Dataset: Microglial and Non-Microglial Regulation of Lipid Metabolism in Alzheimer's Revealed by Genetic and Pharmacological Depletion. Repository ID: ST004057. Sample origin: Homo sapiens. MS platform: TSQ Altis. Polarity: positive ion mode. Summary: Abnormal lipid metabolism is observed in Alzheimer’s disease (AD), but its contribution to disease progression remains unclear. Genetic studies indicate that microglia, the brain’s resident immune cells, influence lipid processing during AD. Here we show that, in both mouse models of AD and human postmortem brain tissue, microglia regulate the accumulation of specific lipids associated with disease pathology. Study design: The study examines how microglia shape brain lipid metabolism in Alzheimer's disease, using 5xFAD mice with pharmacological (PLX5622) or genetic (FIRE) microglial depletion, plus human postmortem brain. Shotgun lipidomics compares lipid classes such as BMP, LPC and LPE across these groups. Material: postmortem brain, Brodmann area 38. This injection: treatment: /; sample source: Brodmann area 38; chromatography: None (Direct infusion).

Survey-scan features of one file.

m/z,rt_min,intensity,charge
704.6,0.72,4.3e5,-
866.0,0.72,3.9e5,-
853.0,0.72,3.6e5,-
978.9,0.72,3.4e5,-
895.5,0.72,2.7e5,-
633.6,0.73,4.6e5,-
748.8,0.73,4.1e5,-
717.9,0.73,3.2e5,-
656.9,0.73,3.1e5,-
896.7,0.73,3.0e5,-
700.5,0.75,1.3e6,-
716.5,0.75,3.4e5,-
703.0,0.75,3.4e5,-
837.8,0.75,3.1e5,-
541.3,0.75,3.0e5,-
540.5,0.75,2.9e5,-
563.1,0.75,2.8e5,-
858.8,0.75,2.7e5,-
867.7,0.77,4.7e5,1
748.4,0.77,4.7e5,-
657.7,0.77,3.4e5,-
587.1,0.77,3.1e5,-
532.0,0.77,2.9e5,-
699.0,0.77,2.9e5,-
604.0,0.77,2.8e5,-
882.8,0.77,2.8e5,-
572.9,0.77,2.7e5,-
726.5,0.78,7.4e5,-
612.2,0.78,5.1e5,-
548.3,0.78,4.4e5,-
727.2,0.78,3.8e5,-
639.0,0.78,3.5e5,-
617.0,0.78,3.2e5,-
646.1,0.78,3.1e5,-
909.1,0.78,3.1e5,-
720.3,0.78,3.0e5,-
891.7,0.78,2.8e5,-
632.9,0.78,2.7e5,-
831.7,0.80,4.5e5,-
673.9,0.80,4.2e5,-
996.7,0.80,3.3e5,-
960.8,0.80,3.1e5,-
685.0,0.80,3.1e5,-
958.4,0.80,3.0e5,-
562.0,0.80,2.9e5,-
955.3,0.80,2.8e5,-
942.8,0.80,2.7e5,-
974.8,0.80,2.7e5,-
645.0,0.82,3.7e5,-
719.1,0.82,3.7e5,-
714.7,0.82,3.5e5,-
668.5,0.82,3.3e5,-
915.7,0.82,3.0e5,1
640.1,0.82,3.0e5,-
862.7,0.82,2.9e5,-
949.8,0.82,2.9e5,-
957.4,0.82,2.8e5,-
885.2,0.82,2.7e5,-
935.6,0.82,2.7e5,-
638.3,0.82,2.7e5,-
826.6,0.83,5.8e5,-
630.4,0.83,5.4e5,-
746.8,0.83,5.3e5,-
704.2,0.83,4.2e5,-
839.8,0.83,3.3e5,-
623.3,0.83,3.0e5,-
721.0,0.83,3.0e5,-
859.8,0.83,3.0e5,-
948.8,0.83,2.9e5,-
912.9,0.83,2.8e5,-
984.8,0.83,2.8e5,-
811.7,0.85,4.4e5,-
631.1,0.85,4.0e5,-
577.2,0.85,3.8e5,-
674.9,0.85,3.4e5,-
929.0,0.85,3.3e5,-
853.9,0.85,3.3e5,-
578.3,0.85,3.2e5,-
859.4,0.85,3.0e5,-
676.1,0.85,3.0e5,-
641.1,0.87,4.2e5,-
965.9,0.87,3.1e5,-
869.5,0.87,3.1e5,-
976.8,0.87,2.9e5,-
576.2,0.87,2.8e5,-
894.9,0.87,2.8e5,-
730.6,0.89,5.4e5,1
594.9,0.89,3.6e5,-
715.0,0.89,3.6e5,-
658.1,0.89,2.9e5,-
897.1,0.89,2.8e5,-
939.7,0.89,2.7e5,-
754.5,0.90,1.5e6,-
753.6,0.90,1.2e6,-
913.8,0.90,8.0e5,-
710.5,0.90,5.9e5,-
854.4,0.90,3.5e5,-
827.7,0.90,3.5e5,-
624.4,0.90,3.4e5,-
985.6,0.90,3.1e5,-
958.8,0.90,3.1e5,-
986.1,0.90,2.9e5,1
956.8,0.90,2.8e5,-
600.5,0.90,2.7e5,-
901.7,0.90,2.7e5,-
630.8,0.92,4.1e5,-
593.4,0.92,3.8e5,-
663.8,0.92,3.6e5,-
941.5,0.92,3.4e5,1
745.0,0.92,3.3e5,-
597.3,0.92,3.3e5,-
905.6,0.92,3.2e5,-
550.4,0.92,3.2e5,-
857.4,0.92,3.1e5,-
636.5,0.92,3.1e5,-
688.3,0.92,3.1e5,-
658.7,0.92,2.9e5,-
690.2,0.92,2.7e5,-
858.5,0.94,4.2e5,-
845.7,0.94,4.0e5,-
716.9,0.94,3.9e5,-
927.0,0.94,3.5e5,-
727.9,0.94,3.3e5,-
703.4,0.94,3.3e5,-
836.2,0.94,3.2e5,1
921.6,0.94,2.8e5,-
893.5,0.94,2.8e5,-
537.0,0.94,2.8e5,-
592.9,0.95,3.2e5,-
953.6,0.95,2.9e5,1
648.3,0.95,2.8e5,-
619.1,0.95,2.8e5,-
657.5,0.97,5.9e5,-
779.4,0.97,5.8e5,-
863.6,0.97,4.9e5,1
658.5,0.97,4.1e5,-
849.4,0.97,3.8e5,-
862.2,0.97,3.4e5,-
717.5,0.97,3.3e5,-
959.6,0.97,3.2e5,-
590.6,0.97,3.1e5,-
900.8,0.97,3.0e5,-
928.6,0.97,3.0e5,-
873.8,0.97,3.0e5,1
943.7,0.97,2.8e5,-
973.9,0.97,2.8e5,-
534.9,0.97,2.7e5,-
896.4,0.97,2.7e5,-
821.6,0.99,4.7e5,-
846.8,0.99,3.8e5,-
639.4,0.99,3.5e5,-
605.0,0.99,3.4e5,-
607.5,0.99,3.2e5,-
876.9,0.99,3.1e5,-
865.8,0.99,2.7e5,-
889.7,0.99,2.7e5,-
732.1,1.00,5.1e5,-
824.2,1.00,3.7e5,-
721.3,1.00,3.5e5,-
866.5,1.00,3.5e5,-
610.8,1.00,3.5e5,-
894.4,1.00,3.4e5,-
606.9,1.00,3.2e5,-
616.1,1.00,3.1e5,-
674.7,5.02,5.4e5,-
621.5,5.02,4.8e5,-
676.3,5.02,4.1e5,-
880.5,5.02,3.6e5,-
616.8,5.02,3.3e5,-
603.6,5.02,2.8e5,-
719.6,5.04,4.8e5,-
697.8,5.04,4.6e5,-
718.1,5.04,4.0e5,-
660.1,5.04,4.0e5,-
631.5,5.05,5.7e5,-
912.4,5.05,4.3e5,-
731.2,5.05,3.0e5,-
709.0,5.06,5.5e5,-
852.2,5.06,3.6e5,-
671.6,5.06,3.2e5,-
745.6,5.08,5.1e5,-
668.1,5.08,3.7e5,-
749.8,5.08,3.7e5,-
676.7,5.08,2.9e5,-
663.4,5.08,2.8e5,-
651.2,5.09,4.7e5,-
914.8,5.09,4.6e5,-
673.2,5.09,4.1e5,-
634.4,5.09,3.8e5,-
704.4,5.09,3.7e5,-
609.2,5.09,3.1e5,-
689.7,5.09,3.0e5,-
640.4,5.10,4.2e5,-
665.3,5.10,4.0e5,-
726.9,5.10,3.7e5,-
911.8,5.10,3.7e5,-
635.5,5.10,3.6e5,-
661.5,5.10,3.5e5,-
643.5,5.10,3.1e5,-
629.5,5.12,4.2e5,-
